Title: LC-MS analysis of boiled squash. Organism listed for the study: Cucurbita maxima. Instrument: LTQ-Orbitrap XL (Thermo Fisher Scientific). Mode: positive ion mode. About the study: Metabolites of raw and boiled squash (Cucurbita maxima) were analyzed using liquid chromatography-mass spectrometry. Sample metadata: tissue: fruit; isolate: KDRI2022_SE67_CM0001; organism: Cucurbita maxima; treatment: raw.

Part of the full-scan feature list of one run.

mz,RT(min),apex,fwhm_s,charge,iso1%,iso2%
554.176,53.00,2.7e5,12,1,35,26
376.046,53.00,1.4e5,17,-,-,-
519.139,53.00,7.1e4,14,-,-,-
669.418,53.03,1.8e5,14,1,33,-
376.027,53.03,9.5e4,31,-,-,-
235.185,53.10,2.9e5,58,1,15,-
695.434,53.10,1.1e5,26,1,56,-
429.261,53.13,7.6e4,11,1,23,-
235.175,53.15,2.8e5,40,-,-,-
374.303,53.21,1.8e5,17,1,27,-
814.988,53.26,1.4e5,38,-,-,-
816.985,53.26,1.2e5,47,1,33,57
235.169,53.26,8.6e4,24,-,-,-
633.455,53.26,6.7e4,18,1,34,-
821.406,53.28,4.5e5,165,2,85,-
1035.664,53.28,2.1e5,55,1,73,37
961.645,53.28,1.9e5,47,1,73,23
839.495,53.28,1.1e5,255,-,-,-
235.170,53.28,8.9e4,29,-,-,-
945.435,53.28,8.8e4,44,1,92,43
415.198,53.28,7.7e4,23,-,-,-
921.754,53.28,6.7e4,27,-,-,-
1126.687,53.31,4.8e5,393,-,-,-
463.318,53.31,1.8e5,11,1,31,-
1109.682,53.31,1.7e5,49,1,88,49
919.736,53.31,1.2e5,50,1,57,-
1152.283,53.31,8.9e4,30,1,78,37
887.626,53.31,8.8e4,43,1,66,-
729.444,53.31,8.6e4,42,1,42,-
733.478,53.31,8.3e4,311,-,-,-
893.721,53.31,8.3e4,43,1,65,-
723.379,53.31,8.2e4,62,-,-,-
797.398,53.31,7.2e4,77,1,63,-
1151.282,53.31,7.0e4,27,-,-,-
235.175,53.33,2.1e5,24,-,-,-
589.429,53.41,9.2e4,24,1,34,-
655.397,53.61,1.6e5,48,-,-,-
1225.694,53.61,1.5e5,18,1,81,30
545.402,53.61,1.5e5,22,1,26,-
540.447,53.61,9.1e4,24,1,33,-
615.404,53.63,2.6e5,22,1,37,-
1118.622,53.63,1.2e5,19,2,170,-
655.376,53.66,1.9e5,25,1,38,10
1247.676,53.66,9.0e4,25,1,75,29
656.400,53.68,6.5e4,34,1,21,-
235.188,53.70,1.5e5,39,-,-,-
501.376,53.75,2.4e5,24,1,33,-
378.042,53.75,1.5e5,19,-,-,-
496.421,53.75,1.2e5,16,1,26,-
146.980,53.78,5.3e5,132,-,-,-
1110.664,53.78,7.5e4,9,-,-,-
457.350,53.83,3.7e5,24,-,-,-
235.175,53.83,2.4e5,28,-,-,-
235.168,53.83,1.3e5,7,1,13,-
452.394,53.83,7.8e4,22,-,-,-
601.426,53.90,1.1e5,10,-,-,-
1111.627,53.93,6.7e4,15,2,68,-
583.415,53.95,3.2e5,16,1,45,-
565.404,53.95,1.4e5,13,1,42,9
181.122,53.95,9.2e4,16,-,-,-
458.353,53.95,9.1e4,25,-,-,-
413.323,53.98,3.7e5,20,1,23,-
235.186,53.98,2.9e5,58,-,-,-
408.368,53.98,9.0e4,20,1,23,-
376.049,53.98,8.8e4,69,1,16,-
376.026,53.98,8.2e4,56,-,-,-
1109.664,54.05,8.8e4,10,-,-,-
369.297,54.13,3.5e5,23,1,17,-
102.128,54.15,1.1e5,71,-,-,-
465.334,54.18,7.8e4,14,1,32,-
235.176,54.21,3.0e5,12,-,-,-
235.185,54.21,2.6e5,28,-,-,-
1110.625,54.21,8.9e4,15,2,113,-
257.162,54.21,8.7e4,83,-,-,-
601.426,54.26,9.7e4,14,-,-,-
235.171,54.39,1.1e5,53,-,-,-
861.477,54.39,9.9e4,135,-,-,-
235.169,54.41,9.0e4,35,-,-,-
641.417,54.49,9.8e4,9,1,40,-
631.253,54.49,8.1e4,14,1,37,-
603.329,54.54,7.4e4,13,1,32,-
855.207,54.65,1.4e5,25,1,67,54
235.174,54.67,2.1e5,27,-,-,-
235.191,54.70,9.4e4,51,1,14,-
376.047,54.70,8.6e4,31,-,-,-
272.191,54.75,1.4e5,231,-,-,-
832.397,54.78,9.9e4,81,-,-,-
623.407,54.86,8.6e4,27,-,-,-
378.044,54.88,1.4e5,17,-,-,-
1109.682,54.88,1.2e5,96,-,-,-
1127.690,54.88,8.9e4,341,-,-,-
235.185,54.91,3.5e5,30,-,-,-
235.175,54.91,2.6e5,80,-,-,-
376.029,54.91,6.7e4,25,-,-,-
226.951,54.99,1.2e5,84,-,-,-
229.141,55.01,3.9e5,244,-,-,-
158.964,55.01,7.1e4,79,-,-,-
235.186,55.04,2.5e5,27,-,-,-
832.898,55.09,8.0e4,79,1,19,-
235.176,55.14,2.9e5,25,-,-,-
376.026,55.17,7.8e4,31,-,-,-
235.191,55.25,1.1e5,42,-,-,-
1189.611,55.35,2.3e5,25,1,57,24
1099.642,55.38,1.4e5,20,1,60,18
1116.668,55.40,4.6e5,23,1,68,23
1137.597,55.40,7.3e4,23,1,53,23
775.536,55.40,7.2e4,22,1,52,-
569.298,55.43,1.5e5,25,2,55,-
1359.733,55.43,1.3e5,29,2,188,-
380.041,55.45,8.6e4,70,-,-,-
376.046,55.48,7.3e4,40,-,-,-
457.350,55.50,8.1e4,17,1,30,-
378.042,55.53,1.3e5,32,1,8,-
1109.663,55.53,1.1e5,32,-,-,-
376.026,55.53,6.6e4,42,-,-,-
924.270,55.58,2.5e5,29,1,73,52
536.165,55.58,2.3e5,33,1,30,25
945.200,55.58,1.3e5,30,1,82,61
413.324,55.58,1.2e5,17,1,21,-
897.627,55.58,7.9e4,46,1,64,19
235.187,55.61,2.3e5,23,-,-,-
541.121,55.61,6.9e4,32,-,-,-
557.095,55.63,7.4e4,21,1,24,29
235.168,55.66,7.4e4,14,-,-,-
1201.550,55.71,1.5e5,12,1,77,35
615.258,55.73,5.6e5,15,1,36,8
1185.545,55.73,6.8e4,10,1,59,31
236.178,55.76,2.0e5,83,-,-,-
369.297,55.81,9.6e4,18,-,-,-
685.436,55.83,4.8e5,43,1,46,9
589.244,55.86,3.6e5,14,1,35,-
633.150,55.96,3.3e5,12,1,36,26
628.195,55.96,3.3e5,12,1,39,27
1109.681,55.98,1.1e5,70,-,-,-
235.172,55.98,9.7e4,17,-,-,-
376.027,55.98,7.0e4,24,-,-,-
235.191,56.06,1.0e5,21,1,15,-
235.169,56.06,9.1e4,26,1,12,-
146.980,56.09,4.7e5,90,-,-,-
639.402,56.16,1.7e5,35,1,42,10
235.176,56.29,2.4e5,26,-,-,-
613.242,56.29,1.3e5,15,1,42,-
376.026,56.29,6.9e4,31,-,-,-
1223.826,56.31,5.0e5,18,1,87,39
282.279,56.34,2.5e5,20,1,19,-
601.425,56.34,1.6e5,24,1,49,14
639.381,56.34,1.4e5,24,1,45,-
599.409,56.34,7.0e4,56,1,47,-
378.042,56.36,1.5e5,6,-,-,-
610.184,56.46,3.8e5,41,1,36,29
235.176,56.46,2.9e5,28,-,-,-
235.192,56.46,9.5e4,43,-,-,-
832.397,56.52,1.3e5,69,2,67,-
1226.301,56.59,6.6e4,31,1,90,70
729.444,56.64,6.7e4,67,1,42,-
885.553,56.72,1.4e5,33,1,59,23
146.980,56.75,4.4e5,8,-,-,-
235.186,56.75,2.4e5,60,-,-,-
907.535,56.78,1.9e5,28,1,59,-
158.964,56.80,2.7e5,7,-,-,-
101.071,56.80,9.0e4,8,-,-,-
861.477,56.80,8.6e4,72,1,42,-
471.105,56.80,8.0e4,7,-,-,-
684.203,56.80,6.8e4,43,-,-,-
818.982,56.83,4.6e5,5,1,32,32
812.991,56.83,3.7e5,5,-,-,-
143.959,56.83,3.7e5,5,-,-,-
480.984,56.83,3.1e5,7,-,-,-
1139.652,56.83,2.5e5,8,1,68,23
478.986,56.83,2.5e5,7,-,-,-
293.233,56.83,2.5e5,7,-,-,-
855.500,56.83,2.1e5,5,1,44,-
257.162,56.83,1.8e5,7,-,-,-
482.981,56.83,1.4e5,8,-,-,-
140.996,56.83,1.3e5,5,-,-,-
103.956,56.83,1.2e5,5,-,-,-
130.159,56.83,9.3e4,7,-,-,-
131.962,56.83,9.2e4,5,-,-,-
290.074,56.83,7.7e4,98,-,-,-
613.483,56.86,6.0e5,8,1,33,7
100.510,56.86,5.2e5,7,-,-,-
569.297,56.86,4.9e5,5,2,60,-
1121.624,56.86,3.8e5,7,1,65,-
578.284,56.86,3.7e5,5,2,57,-
1278.721,56.86,2.5e5,7,1,71,30
190.979,56.86,2.3e5,5,-,-,-
653.333,56.86,1.8e5,7,-,-,-
1261.695,56.86,1.6e5,7,-,-,-
839.495,56.86,1.6e5,8,1,41,-
833.518,56.86,1.3e5,7,-,-,-
579.280,56.86,1.3e5,5,2,50,-
576.785,56.86,1.3e5,7,2,113,-
843.454,56.86,1.1e5,7,1,65,-
1099.642,56.86,1.1e5,8,1,59,-
251.939,56.86,9.6e4,5,-,-,-
233.967,56.86,9.3e4,7,-,-,-
573.488,56.86,7.8e4,13,-,-,-
850.544,56.86,6.7e4,5,-,-,-
1116.668,56.89,1.7e5,8,1,74,-
444.288,56.89,1.3e5,8,-,-,-
643.329,56.89,1.0e5,10,2,104,-
834.539,56.89,9.9e4,10,-,-,-
572.306,56.89,7.8e4,8,-,-,-
